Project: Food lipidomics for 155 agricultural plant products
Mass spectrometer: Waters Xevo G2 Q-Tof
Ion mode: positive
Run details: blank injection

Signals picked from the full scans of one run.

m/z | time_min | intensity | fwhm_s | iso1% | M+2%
371.322 | 9.52 | 2.4e2 | 2 | - | -
137.108 | 9.53 | 3.4e2 | 1 | - | -
866.806 | 9.54 | 2.4e2 | 1 | - | -
265.143 | 9.54 | 2.7e2 | 2 | - | -
1425.389 | 9.54 | 2.4e2 | 3 | - | -
824.780 | 9.54 | 2.3e2 | 2 | - | -
223.168 | 9.54 | 2.0e2 | 3 | - | -
125.112 | 9.55 | 2.6e2 | 4 | - | -
209.081 | 9.55 | 2.5e2 | 4 | - | -
128.105 | 9.55 | 6.7e2 | 2 | - | -
206.147 | 9.55 | 2.8e2 | 1 | - | -
199.176 | 9.55 | 2.4e2 | 3 | - | -
428.385 | 9.56 | 2.6e2 | 2 | - | -
130.054 | 9.56 | 2.0e2 | 2 | - | -
251.186 | 9.57 | 2.6e2 | 3 | - | -
279.157 | 9.57 | 4.8e2 | 7 | - | -
1366.447 | 9.58 | 2.1e2 | 3 | 63 | -
251.135 | 9.58 | 2.0e2 | 2 | - | -
171.147 | 9.59 | 5.8e2 | 3 | - | -
338.336 | 9.59 | 2.0e2 | 2 | - | -
171.152 | 9.59 | 6.0e2 | 4 | - | -
327.082 | 9.59 | 3.0e2 | 2 | - | -
251.130 | 9.59 | 2.2e2 | 3 | - | -
151.123 | 9.59 | 4.7e2 | 6 | - | -
279.097 | 9.59 | 3.4e2 | 3 | - | -
338.351 | 9.59 | 2.6e2 | 2 | - | -
111.093 | 9.59 | 2.5e2 | 3 | - | -
235.166 | 9.59 | 2.4e2 | 2 | - | -
209.086 | 9.60 | 2.8e2 | 2 | - | -
182.195 | 9.60 | 2.8e2 | 1 | - | -
810.766 | 9.60 | 2.7e2 | 3 | - | -
199.172 | 9.61 | 3.5e2 | 3 | - | -
142.124 | 9.61 | 3.2e2 | 3 | - | -
167.035 | 9.61 | 5.6e2 | 3 | - | -
427.375 | 9.61 | 5.5e2 | 14 | - | -
129.103 | 9.61 | 4.4e2 | 7 | - | -
137.110 | 9.61 | 2.3e2 | 2 | - | -
155.117 | 9.62 | 5.1e2 | 1 | - | -
206.153 | 9.62 | 2.8e2 | 2 | - | -
1367.432 | 9.62 | 3.4e2 | 3 | - | -
878.819 | 9.62 | 3.3e2 | 1 | - | -
251.126 | 9.62 | 2.4e2 | 1 | - | -
301.218 | 9.63 | 4.7e2 | 3 | - | -
156.110 | 9.63 | 2.6e2 | 2 | - | -
436.346 | 9.63 | 3.9e2 | 2 | - | -
207.154 | 9.64 | 5.9e2 | 1 | - | -
155.119 | 9.64 | 3.0e2 | 2 | - | -
114.093 | 9.64 | 2.3e2 | 1 | - | -
137.106 | 9.64 | 2.1e2 | 2 | - | -
156.139 | 9.64 | 2.4e2 | 5 | - | -
111.090 | 9.64 | 2.3e2 | 2 | - | -
219.177 | 9.65 | 4.5e2 | 1 | - | -
265.146 | 9.65 | 2.6e2 | 2 | - | -
810.757 | 9.65 | 2.0e2 | 1 | - | -
125.106 | 9.66 | 3.9e2 | 3 | - | -
519.299 | 9.66 | 2.4e2 | 3 | - | -
413.262 | 9.66 | 4.6e2 | 2 | - | -
139.122 | 9.66 | 5.0e2 | 9 | - | -
151.092 | 9.67 | 3.4e2 | 2 | - | -
199.176 | 9.67 | 2.8e2 | 1 | - | -
881.802 | 9.67 | 3.4e2 | 1 | - | -
419.320 | 9.68 | 2.4e2 | 2 | - | -
167.036 | 9.68 | 4.1e2 | 2 | - | -
237.172 | 9.68 | 3.2e2 | 2 | - | -
130.051 | 9.68 | 2.7e2 | 3 | - | -
139.127 | 9.69 | 3.5e2 | 5 | - | -
880.822 | 9.69 | 2.2e2 | 3 | - | -
428.395 | 9.69 | 2.1e2 | 3 | - | -
392.275 | 9.69 | 3.9e2 | 2 | - | -
129.098 | 9.69 | 3.6e2 | 3 | - | -
155.123 | 9.69 | 3.4e2 | 2 | - | -
279.158 | 9.69 | 5.2e2 | 4 | - | -
301.227 | 9.70 | 2.8e2 | 3 | - | -
880.839 | 9.71 | 4.6e2 | 3 | - | -
392.292 | 9.71 | 5.0e2 | 5 | - | -
301.222 | 9.72 | 4.3e2 | 5 | - | -
183.146 | 9.72 | 3.9e2 | 1 | - | -
156.114 | 9.72 | 2.6e2 | 2 | - | -
111.095 | 9.72 | 2.0e2 | 4 | - | -
248.165 | 9.72 | 3.7e2 | 1 | - | -
167.036 | 9.72 | 4.4e2 | 2 | - | -
172.173 | 9.72 | 2.5e2 | 2 | - | -
158.155 | 9.72 | 2.0e2 | 4 | - | -
880.823 | 9.73 | 4.0e2 | 2 | - | -
280.160 | 9.73 | 2.9e2 | 3 | - | -
371.317 | 9.73 | 2.5e2 | 2 | - | -
171.149 | 9.74 | 6.1e2 | 2 | - | -
139.052 | 9.74 | 2.1e2 | 1 | - | -
142.126 | 9.74 | 3.3e2 | 2 | - | -
128.110 | 9.74 | 3.0e2 | 2 | - | -
129.100 | 9.74 | 2.5e2 | 2 | - | -
824.783 | 9.75 | 2.8e2 | 3 | - | -
129.103 | 9.75 | 5.7e2 | 3 | - | -
207.158 | 9.75 | 4.7e2 | 6 | - | -
187.132 | 9.75 | 4.1e2 | 1 | - | -
338.339 | 9.75 | 4.1e2 | 2 | - | -
199.169 | 9.75 | 3.2e2 | 5 | - | -
880.836 | 9.75 | 3.1e2 | 2 | - | -
251.176 | 9.76 | 3.9e2 | 2 | - | -
906.833 | 9.76 | 2.1e2 | 3 | - | -
